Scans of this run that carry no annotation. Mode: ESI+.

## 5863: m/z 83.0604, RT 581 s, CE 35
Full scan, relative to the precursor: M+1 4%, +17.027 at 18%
msms = [
    (42.0337, 100.0)
]

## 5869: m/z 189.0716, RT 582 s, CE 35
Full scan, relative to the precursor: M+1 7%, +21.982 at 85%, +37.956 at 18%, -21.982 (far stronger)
msms = [
    (42.7181, 55.3),
    (44.0320, 58.9),
    (49.8344, 46.8),
    (50.7251, 100.0),
    (63.4405, 47.4),
    (118.6131, 53.8),
    (122.8500, 51.9),
    (143.3712, 44.8),
    (163.5849, 50.0),
    (163.5925, 46.8),
    (171.5883, 47.9),
    (175.4468, 48.4)
]

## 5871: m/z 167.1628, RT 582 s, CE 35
msms = [
    (79.0540, 3.8),
    (92.0573, 2.2),
    (94.0730, 5.5),
    (104.0573, 30.4),
    (108.0522, 2.8),
    (121.0838, 100.0)
]

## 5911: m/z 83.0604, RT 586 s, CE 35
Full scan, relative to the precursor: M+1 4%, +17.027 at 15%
msms = [
    (42.0337, 100.0)
]

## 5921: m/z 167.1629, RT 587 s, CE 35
msms = [
    (79.0540, 3.8),
    (92.0573, 2.7),
    (94.0730, 5.3),
    (104.0573, 27.1),
    (108.0522, 2.4),
    (121.0839, 100.0)
]

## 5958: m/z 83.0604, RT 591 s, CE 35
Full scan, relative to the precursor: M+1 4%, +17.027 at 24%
msms = [
    (42.0337, 100.0)
]

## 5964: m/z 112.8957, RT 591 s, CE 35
msms = [
    (42.0339, 27.9),
    (44.0494, 32.9),
    (66.0551, 30.4),
    (95.0603, 38.7),
    (96.0444, 33.6),
    (109.8456, 34.3),
    (112.8954, 100.0)
]

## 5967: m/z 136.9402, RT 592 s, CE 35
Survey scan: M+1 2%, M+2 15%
msms = [
    (53.9284, 43.3),
    (94.0649, 100.0),
    (109.1364, 52.8),
    (123.0259, 51.9)
]

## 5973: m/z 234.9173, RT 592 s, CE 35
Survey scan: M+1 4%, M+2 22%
msms = [
    (136.9399, 100.0)
]

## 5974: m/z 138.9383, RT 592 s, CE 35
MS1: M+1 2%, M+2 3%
msms = [
    (40.9612, 100.0)
]

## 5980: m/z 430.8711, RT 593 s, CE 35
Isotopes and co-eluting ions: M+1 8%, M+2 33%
msms = [
    (136.9399, 100.0),
    (234.9171, 42.9)
]

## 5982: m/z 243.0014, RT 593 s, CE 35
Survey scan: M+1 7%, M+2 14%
msms = [
    (50.7256, 81.5),
    (75.1183, 48.1),
    (77.6859, 54.6),
    (94.4007, 59.0),
    (95.0965, 55.0),
    (100.7703, 54.6),
    (139.0070, 52.9),
    (228.5963, 64.1),
    (243.0011, 100.0)
]

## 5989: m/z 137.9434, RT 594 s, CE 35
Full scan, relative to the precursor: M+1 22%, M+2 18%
msms = [
    (50.7249, 100.0),
    (52.3906, 43.8),
    (53.3833, 38.6),
    (61.0888, 41.7),
    (63.1263, 37.3),
    (82.4842, 42.3),
    (98.7660, 44.1),
    (105.2620, 37.7)
]

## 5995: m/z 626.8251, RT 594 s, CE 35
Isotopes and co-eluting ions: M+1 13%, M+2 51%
msms = [
    (136.9400, 100.0),
    (234.9171, 70.8),
    (332.8939, 42.5)
]

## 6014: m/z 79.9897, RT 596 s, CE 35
msms = [
    (50.7251, 100.0),
    (65.4458, 67.6)
]

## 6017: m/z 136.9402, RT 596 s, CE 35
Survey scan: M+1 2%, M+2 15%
msms = [
    (47.3875, 78.1),
    (48.4574, 73.7),
    (48.9793, 72.3),
    (50.7246, 100.0),
    (50.8950, 74.5),
    (54.4483, 74.8),
    (60.0172, 81.4),
    (62.3325, 81.6),
    (83.3167, 71.7),
    (84.1567, 69.2),
    (88.6452, 78.9),
    (109.7598, 82.9),
    (111.3360, 82.7)
]

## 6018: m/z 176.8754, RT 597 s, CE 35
msms = [
    (75.0993, 6.9),
    (90.9901, 6.5),
    (100.9350, 8.0),
    (118.0861, 71.5),
    (176.8751, 100.0)
]

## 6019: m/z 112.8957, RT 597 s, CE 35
msms = [
    (44.0494, 65.7),
    (59.0801, 33.3),
    (81.9544, 30.8),
    (112.8954, 100.0)
]

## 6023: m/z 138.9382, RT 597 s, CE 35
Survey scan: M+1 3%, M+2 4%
msms = [
    (40.9612, 100.0)
]

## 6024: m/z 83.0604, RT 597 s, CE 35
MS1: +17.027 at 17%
msms = [
    (42.0337, 100.0)
]

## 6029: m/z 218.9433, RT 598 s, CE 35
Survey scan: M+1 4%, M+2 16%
msms = [
    (49.0292, 5.6),
    (74.0666, 7.0),
    (85.0283, 5.9),
    (136.9399, 100.0)
]

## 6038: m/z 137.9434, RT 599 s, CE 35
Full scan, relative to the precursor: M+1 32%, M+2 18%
msms = [
    (59.9679, 91.9),
    (77.9233, 85.2),
    (105.0593, 100.0)
]

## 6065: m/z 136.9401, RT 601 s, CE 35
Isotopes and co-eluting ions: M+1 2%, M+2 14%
msms = [
    (52.9892, 48.2),
    (55.0540, 43.3),
    (70.9248, 46.7),
    (82.8826, 45.9),
    (92.0576, 51.2),
    (94.0649, 100.0),
    (111.0235, 49.4),
    (119.0683, 57.9)
]

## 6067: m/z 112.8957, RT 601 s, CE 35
msms = [
    (41.9140, 34.0),
    (43.0289, 46.9),
    (44.0493, 89.3),
    (55.0117, 38.0),
    (70.0397, 36.7),
    (71.0016, 32.1),
    (112.8955, 100.0)
]

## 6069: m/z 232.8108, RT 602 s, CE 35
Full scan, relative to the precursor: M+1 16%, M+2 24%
msms = [
    (71.0441, 96.0),
    (108.1062, 100.0),
    (171.1440, 93.6),
    (192.2477, 88.6)
]

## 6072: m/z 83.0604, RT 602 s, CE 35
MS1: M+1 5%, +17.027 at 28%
msms = [
    (42.0337, 100.0)
]

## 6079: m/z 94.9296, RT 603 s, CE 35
msms = [
    (54.0336, 100.0),
    (55.0541, 13.4),
    (67.0540, 22.9),
    (68.0495, 12.7),
    (94.9293, 30.1)
]

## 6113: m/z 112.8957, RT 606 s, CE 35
msms = [
    (42.0338, 54.9),
    (43.0178, 72.5),
    (43.0290, 96.7),
    (44.0494, 59.9),
    (68.0494, 62.6),
    (70.0399, 73.1),
    (77.9734, 50.5),
    (96.1354, 49.3),
    (112.8956, 100.0)
]

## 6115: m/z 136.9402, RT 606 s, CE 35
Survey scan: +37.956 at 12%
msms = [
    (43.0177, 50.0),
    (65.0402, 34.2),
    (67.9792, 29.4),
    (81.0697, 46.1),
    (91.0540, 37.4),
    (92.0573, 39.0),
    (94.0650, 100.0),
    (119.0683, 36.7)
]

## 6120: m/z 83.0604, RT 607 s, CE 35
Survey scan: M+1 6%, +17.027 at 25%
msms = [
    (42.0337, 100.0)
]

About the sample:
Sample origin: Homo sapiens
MS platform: Thermo Orbitrap Fusion Lumos Tribrid
Run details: material: CAR-T cells; health: leukemia, short-term responder to CD19 CAR T therapy; method: HILIC positive mode; treatment: rapamycin (mTOR inhibitor); outcome: Short term responders
Title: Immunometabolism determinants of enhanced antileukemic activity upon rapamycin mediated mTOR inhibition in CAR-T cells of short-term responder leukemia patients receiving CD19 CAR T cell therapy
